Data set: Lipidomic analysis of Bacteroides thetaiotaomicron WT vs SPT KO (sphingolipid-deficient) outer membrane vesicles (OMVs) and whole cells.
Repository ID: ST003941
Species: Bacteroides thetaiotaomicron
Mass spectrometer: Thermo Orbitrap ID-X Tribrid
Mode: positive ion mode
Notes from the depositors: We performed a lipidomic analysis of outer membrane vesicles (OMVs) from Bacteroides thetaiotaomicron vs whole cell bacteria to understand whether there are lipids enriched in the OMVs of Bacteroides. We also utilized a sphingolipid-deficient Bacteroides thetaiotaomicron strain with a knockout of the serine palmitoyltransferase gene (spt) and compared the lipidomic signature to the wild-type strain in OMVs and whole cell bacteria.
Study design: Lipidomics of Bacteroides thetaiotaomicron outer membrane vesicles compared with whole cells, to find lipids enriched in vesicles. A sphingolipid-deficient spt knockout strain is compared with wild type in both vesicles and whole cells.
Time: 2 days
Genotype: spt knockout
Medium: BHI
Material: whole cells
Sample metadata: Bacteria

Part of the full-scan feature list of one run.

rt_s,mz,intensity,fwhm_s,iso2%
826,694.784,5.7e4,10,-
826,799.746,5.7e4,13,-
826,634.453,5.5e4,9,-
826,658.814,1.0e5,165,-
827,684.813,8.8e4,21,-
827,1061.680,5.0e4,4,-
827,763.774,4.2e4,13,-
827,655.335,4.8e4,21,-
827,752.800,4.8e4,6,-
827,726.802,4.3e4,7,-
828,390.885,6.2e4,11,-
828,621.782,5.2e4,8,-
828,856.758,4.9e4,5,-
828,679.799,4.5e4,4,-
828,260.927,4.6e4,16,-
828,327.078,4.2e4,26,-
829,633.816,4.6e4,7,-
829,882.758,4.3e4,4,-
829,262.923,6.8e4,23,-
829,381.898,5.9e4,19,-
829,528.856,5.6e4,13,-
830,601.799,6.1e4,23,-
831,296.898,4.2e4,15,-
831,654.332,1.0e5,92,-
831,237.164,4.7e4,27,-
832,458.275,5.2e4,17,-
832,366.881,5.0e4,17,-
832,503.858,4.9e4,14,-
832,341.883,5.7e4,23,-
833,497.841,1.1e5,91,-
833,669.787,7.0e4,16,-
834,358.869,4.4e4,16,-
834,434.882,8.8e4,54,-
834,435.870,8.3e4,17,-
834,305.912,5.9e4,28,-
834,298.894,4.7e4,25,-
834,409.871,5.2e4,18,-
836,367.883,9.3e4,28,-
836,607.816,4.3e4,11,-
836,539.829,6.1e4,19,-
836,477.858,4.2e4,17,-
837,471.841,9.6e4,26,-
839,1271.972,6.5e4,25,-
839,1288.999,5.5e4,19,-
841,1277.354,8.6e4,7,-
842,1276.353,8.0e4,6,-
842,1278.353,7.8e4,7,63
842,1287.995,5.0e4,10,-
844,273.896,6.0e4,21,-
844,1285.988,1.2e5,11,-
844,1303.015,8.0e4,10,-
844,1323.935,4.2e4,12,-
845,420.844,5.9e4,12,-
845,299.895,1.1e5,28,-
846,1286.992,9.1e4,12,-
846,403.854,8.5e4,25,-
846,488.831,5.0e4,13,-
847,1304.018,6.8e4,11,-
847,231.908,1.1e5,12,-
848,429.853,1.5e5,38,-
848,446.843,8.3e4,10,-
848,514.831,4.4e4,14,-
848,550.802,4.4e4,10,-
848,533.812,6.3e4,28,-
850,316.885,5.8e4,10,-
850,415.183,4.3e4,15,-
850,463.833,4.3e4,7,-
851,249.918,1.0e5,8,-
851,482.814,4.6e4,7,-
851,231.908,2.0e5,6,-
851,245.923,1.2e5,6,-
851,443.869,1.0e5,9,-
851,263.934,1.6e5,7,-
851,280.924,6.1e4,6,-
851,576.801,5.3e4,9,-
851,638.772,5.1e4,7,-
852,375.881,1.5e5,6,-
852,508.814,8.4e4,6,-
852,277.950,7.8e4,6,-
852,460.859,6.6e4,5,-
852,410.882,4.9e4,5,-
852,496.830,4.2e4,2,-
852,505.839,1.9e5,7,-
852,361.866,1.2e5,9,-
852,393.892,1.1e5,8,-
852,522.829,7.2e4,3,-
852,407.908,6.7e4,6,-
852,379.876,6.4e4,10,-
852,389.897,6.0e4,6,-
852,335.866,6.0e4,15,-
852,652.788,4.3e4,4,-
852,590.817,4.3e4,4,-
853,491.824,2.1e5,10,-
853,519.855,9.2e4,6,-
853,479.840,6.9e4,8,-
853,457.885,4.8e4,8,-
853,334.847,4.1e4,10,-
853,573.827,7.1e4,7,-
853,689.769,5.7e4,3,-
853,751.740,5.1e4,5,-
